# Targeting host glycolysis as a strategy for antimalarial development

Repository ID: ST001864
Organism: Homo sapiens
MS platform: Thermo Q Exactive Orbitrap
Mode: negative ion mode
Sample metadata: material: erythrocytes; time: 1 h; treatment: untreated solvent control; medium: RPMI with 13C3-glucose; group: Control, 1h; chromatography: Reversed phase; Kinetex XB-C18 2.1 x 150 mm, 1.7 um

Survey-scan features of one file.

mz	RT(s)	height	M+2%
134.046	73	1.4e5	-
613.346	73	1.4e5	-
259.022	73	8.7e4	-
412.964	73	7.9e4	-
166.050	73	7.5e4	-
592.777	73	6.4e4	-
231.062	73	6.0e4	-
220.047	73	5.9e4	-
162.956	73	5.5e4	-
60.016	74	4.7e6	-
295.050	74	3.9e6	35
108.900	74	2.8e6	-
221.121	74	1.9e6	3
110.897	74	1.8e6	-
61.016	74	1.2e6	-
134.893	74	9.3e5	-
410.221	74	9.1e5	31
239.077	74	9.1e5	-
96.920	74	7.5e5	-
275.054	74	7.0e5	-
132.029	74	6.6e5	-
374.245	74	5.8e5	-
434.266	74	3.9e5	-
300.748	74	3.7e5	-
284.775	74	3.2e5	-
353.049	74	2.9e5	-
277.051	74	2.8e5	-
207.105	74	2.8e5	-
152.882	74	2.7e5	-
353.008	74	2.7e5	-
112.894	74	2.7e5	-
168.856	74	2.7e5	-
302.746	74	2.6e5	-
316.723	74	2.6e5	-
444.912	74	2.6e5	-
166.859	74	2.5e5	-
428.938	74	2.5e5	-
150.885	74	2.5e5	-
226.816	74	2.4e5	-
442.915	74	2.3e5	-
286.772	74	2.2e5	-
426.941	74	2.2e5	-
299.098	74	2.1e5	-
298.751	74	2.1e5	-
318.720	74	2.0e5	-
420.250	74	2.0e5	-
242.790	74	1.9e5	-
502.871	74	1.9e5	-
224.818	74	1.8e5	-
282.777	74	1.8e5	-
355.005	74	1.7e5	-
184.831	74	1.7e5	-
240.793	74	1.6e5	-
136.039	74	1.5e5	-
500.873	74	1.5e5	-
182.833	74	1.3e5	-
314.726	74	1.3e5	-
210.842	74	1.3e5	-
486.897	74	1.2e5	-
460.886	74	1.2e5	-
304.743	74	1.2e5	-
285.083	74	1.2e5	-
228.813	74	1.2e5	-
372.976	74	1.2e5	-
135.893	74	1.1e5	-
504.868	74	1.1e5	-
446.909	74	1.1e5	-
154.879	74	1.1e5	-
268.800	74	1.0e5	-
134.060	74	1.0e5	-
244.787	74	1.0e5	-
576.803	74	1.0e5	-
258.764	74	1.0e5	-
430.935	74	9.5e4	-
208.844	74	9.3e4	-
374.681	74	8.9e4	-
516.847	74	8.9e4	-
458.889	74	8.8e4	-
119.945	74	8.7e4	-
320.717	74	8.6e4	-
360.704	74	8.5e4	-
520.842	74	8.4e4	-
484.900	74	8.1e4	-
148.979	74	7.9e4	-
560.829	74	7.7e4	-
288.769	74	7.5e4	-
578.800	74	7.4e4	-
181.037	74	7.4e4	-
270.798	74	7.3e4	-
260.761	74	7.3e4	-
432.640	74	7.2e4	-
240.076	74	7.0e4	-
434.637	74	7.0e4	-
256.767	74	6.9e4	-
332.696	74	6.4e4	-
222.120	74	6.4e4	-
488.893	74	6.3e4	-
299.043	74	6.2e4	-
250.860	74	6.1e4	-
508.569	74	6.0e4	-
264.837	74	6.0e4	-
390.655	74	5.9e4	-
334.822	74	5.8e4	-
209.080	74	5.5e4	-
388.951	74	5.5e4	-
150.055	74	5.4e4	-
492.596	74	5.1e4	-
129.004	74	4.7e4	-
276.863	74	4.7e4	-
322.796	74	4.7e4	-
137.023	74	4.6e4	-
102.054	74	4.2e4	-
96.968	74	2.5e6	-
154.927	74	3.0e5	-
136.890	74	2.6e5	-
130.888	74	2.1e5	-
128.891	74	1.9e5	-
164.070	74	1.9e5	-
170.901	74	1.8e5	-
163.839	74	1.8e5	-
165.836	74	1.8e5	-
357.050	74	1.1e5	-
156.924	74	9.1e4	-
373.024	74	9.1e4	-
358.707	74	8.2e4	-
132.885	74	7.4e4	-
324.793	74	6.9e4	-
266.835	74	6.7e4	-
410.967	74	6.6e4	-
236.845	74	6.4e4	-
162.841	74	5.4e4	-
260.889	74	4.9e4	-
234.848	74	4.8e4	-
94.923	75	4.3e6	-
158.938	75	1.7e5	-
162.964	75	1.0e5	-
113.925	75	5.3e4	-
115.919	76	1.2e6	-
130.943	76	3.2e5	-
132.922	76	1.1e5	-
164.956	76	8.0e4	-
100.932	76	7.5e4	-
164.961	76	4.7e4	-
212.020	76	4.5e4	-
142.974	76	1.3e6	-
272.098	76	4.6e5	-
131.081	76	4.2e5	-
269.088	76	4.1e5	-
116.919	76	1.5e5	-
145.097	76	1.2e5	-
349.105	76	7.7e4	-
464.276	76	7.1e4	-
190.904	76	5.2e4	-
433.045	76	5.0e4	-
328.900	76	4.8e4	-
230.923	76	4.5e4	-
242.918	76	4.4e4	-
131.943	76	3.9e4	-
364.812	76	3.3e4	-
388.984	77	5.8e4	-
356.908	77	5.2e4	-
346.840	77	5.1e4	-
115.030	77	4.8e4	-
216.946	77	4.7e4	-
340.895	77	4.6e4	-
396.887	77	4.0e4	-
243.038	77	3.7e4	-
241.092	77	2.8e4	-
141.015	78	1.4e7	1
156.990	78	4.8e6	-
158.988	78	3.6e5	-
269.013	78	8.4e4	-
396.926	78	5.8e4	-
189.040	78	5.7e4	-
499.074	78	5.1e4	-
183.068	78	4.4e4	-
492.906	78	4.2e4	-
120.055	78	4.1e4	-
473.307	78	3.7e4	-
388.856	78	3.6e4	-
148.050	78	3.4e4	-
210.931	78	3.1e4	-
202.029	78	4.4e4	-
506.196	78	4.2e4	-
74.960	79	5.0e4	-
290.861	79	4.2e4	-
250.842	80	4.5e4	-
136.916	80	2.6e4	-
176.980	80	3.9e5	40
172.898	80	5.9e4	-
274.887	80	4.9e4	-
430.982	80	4.7e4	-
110.924	80	3.9e4	-
228.860	80	3.5e4	-
138.920	80	3.4e4	-
430.935	80	2.9e4	-
302.793	80	2.4e4	-
134.893	81	6.5e5	-
152.935	81	2.0e5	-
136.890	81	1.7e5	-
154.932	81	1.6e5	-
258.984	81	5.7e4	-
161.011	81	4.6e4	-
192.958	81	4.6e4	-
187.884	81	3.7e4	-
156.930	81	3.3e4	-
154.914	81	2.8e4	-
90.934	81	2.2e4	-
60.016	82	3.5e6	-
211.928	82	5.8e4	-
152.011	82	2.8e4	-
272.098	82	1.9e5	-
262.059	82	9.1e4	-
259.049	82	7.9e4	-
136.943	82	7.4e4	-
125.023	82	2.3e4	-
259.073	83	9.2e4	-
141.010	83	8.2e4	-
275.047	83	5.0e4	-
152.917	83	2.9e4	-
142.065	83	2.6e4	-
129.004	83	2.1e4	-
78.984	84	1.9e6	-
305.023	84	2.9e5	-
157.993	84	2.2e5	-
387.026	84	7.8e4	-
60.018	84	6.4e4	-
224.023	84	4.6e4	-
133.040	84	4.2e4	-
280.043	84	2.8e4	-
83.012	84	2.6e4	-
229.059	84	2.5e4	-
206.002	84	2.2e4	-
320.997	84	4.0e5	-
178.972	84	3.5e5	-
283.028	84	3.2e5	12
336.971	84	2.7e5	-
418.974	84	2.1e5	-
160.988	84	1.8e5	-
403.000	84	1.5e5	-
298.931	84	1.1e5	-
434.947	84	1.1e5	-
181.008	84	1.0e5	-
381.006	84	9.1e4	-
278.986	84	8.6e4	-
314.905	84	8.5e4	-
352.945	84	7.9e4	-
322.955	84	7.8e4	-
213.085	84	7.2e4	-
294.960	84	7.1e4	-
146.972	84	6.6e4	-
196.982	84	6.3e4	-
255.107	84	6.2e4	-
365.031	84	6.0e4	-
260.975	84	5.9e4	-
396.908	84	4.9e4	-
276.949	84	4.9e4	-
396.980	84	4.8e4	-
463.009	84	4.8e4	-
282.957	84	4.6e4	-
236.065	84	4.5e4	-
478.983	84	3.9e4	-
230.046	84	3.8e4	-
420.932	84	3.5e4	-
284.916	84	3.4e4	-
142.995	84	3.4e4	-
200.954	84	3.2e4	-
240.992	84	3.2e4	-
162.946	84	3.0e4	-
240.952	84	2.6e4	-
166.993	84	2.4e4	-
280.945	84	2.3e4	-
128.994	84	2.0e4	-
132.084	84	1.9e4	-
154.061	85	6.4e5	-
212.090	85	3.8e5	-
99.005	85	3.2e5	-
228.064	85	2.0e5	-
194.946	85	1.8e5	-
114.979	85	1.5e5	-
299.002	85	1.3e5	21
198.074	85	1.3e5	-
176.962	85	6.0e4	-
214.048	85	5.9e4	-
158.969	85	5.8e4	-
84.989	85	4.5e4	-
262.069	85	4.1e4	-
180.930	85	4.1e4	-
310.150	85	3.8e4	-
204.019	85	3.8e4	-
313.161	85	3.7e4	-
284.986	85	3.3e4	-
278.043	85	3.3e4	-
366.989	85	3.0e4	-
190.042	85	1.9e4	-
180.065	86	4.4e5	-
232.902	86	4.0e4	-
178.050	86	2.7e4	-
266.020	86	2.7e4	-
305.068	86	2.7e4	-
210.060	86	2.3e4	-
118.950	86	2.3e4	-
130.086	87	3.7e6	-
216.928	87	5.1e4	-
250.046	87	2.9e4	-
170.079	87	2.4e4	-
154.914	87	2.4e4	-
147.029	87	2.3e4	-
100.963	87	1.7e4	-
201.025	87	3.3e6	14
187.009	87	6.5e5	-
78.957	87	6.0e5	-
178.959	87	1.3e5	10
85.039	87	1.0e5	-
347.040	87	8.9e4	-
238.981	87	8.8e4	-
172.993	87	8.5e4	-
343.037	87	4.3e4	-
260.963	87	4.1e4	-
276.936	87	3.9e4	-
198.944	87	3.2e4	-
176.935	87	3.1e4	-
258.083	87	2.7e4	-
301.026	87	2.7e4	-
157.034	87	2.6e4	-
98.972	87	2.5e4	-
224.965	87	1.9e4	-
611.144	87	1.9e4	-
118.898	87	1.6e4	-
214.936	87	1.2e4	-
118.979	87	1.2e4	-
96.968	88	2.6e6	-
134.893	88	1.1e6	-
136.890	88	3.3e5	-
159.014	88	2.8e5	-
115.075	88	1.5e5	-
135.893	88	1.2e5	-
189.006	88	9.7e4	-
220.997	88	7.5e4	-
188.009	88	6.6e4	-
236.992	88	5.7e4	-
160.934	88	5.4e4	-
144.998	88	4.8e4	-
133.013	88	4.5e4	-
150.888	88	3.6e4	-
212.910	88	3.1e4	-
159.938	88	2.8e4	-
206.981	88	2.6e4	-
164.943	88	1.8e4	-
220.970	88	1.6e4	-
222.976	88	1.4e4	-
150.947	88	1.4e4	-
78.984	89	2.8e6	-
94.979	89	1.2e6	-
202.986	89	1.7e5	-
132.899	89	5.7e4	-
117.003	89	3.9e4	-
137.890	89	3.8e4	-
359.014	89	3.1e4	-
188.971	89	2.2e4	-
174.946	89	2.2e4	-
174.001	89	1.7e4	-
261.038	89	1.6e4	-
222.994	89	1.2e4	-
258.953	89	1.2e4	-
335.975	89	1.1e4	-
79.984	90	2.3e4	-
236.948	90	1.3e4	-
116.958	90	1.1e4	-
78.987	90	1.8e4	-
94.979	91	2.3e6	4
63.961	91	9.6e5	-
178.910	91	2.2e5	-
96.958	91	1.8e5	-
80.980	91	1.4e5	-
65.957	91	5.1e4	-
346.055	91	4.7e4	-
80.964	91	3.7e4	-
79.988	91	3.2e4	-
109.990	91	3.1e4	-
180.960	91	2.9e4	-
210.900	91	2.6e4	-
163.886	91	2.6e4	-
95.979	91	2.0e4	-
118.977	91	2.0e4	-
119.975	91	1.9e4	-
121.990	91	1.8e4	-
214.859	91	1.7e4	-
152.001	91	1.7e4	-
136.006	91	1.5e4	-
255.945	91	1.4e4	-
176.916	91	1.2e4	-
60.987	91	1.2e4	-
254.948	91	1.2e4	-
112.953	91	1.1e4	-
116.931	91	1.0e4	-
216.853	92	1.3e5	-
117.995	92	6.8e4	-
93.971	92	3.5e4	-
179.910	92	3.0e4	-
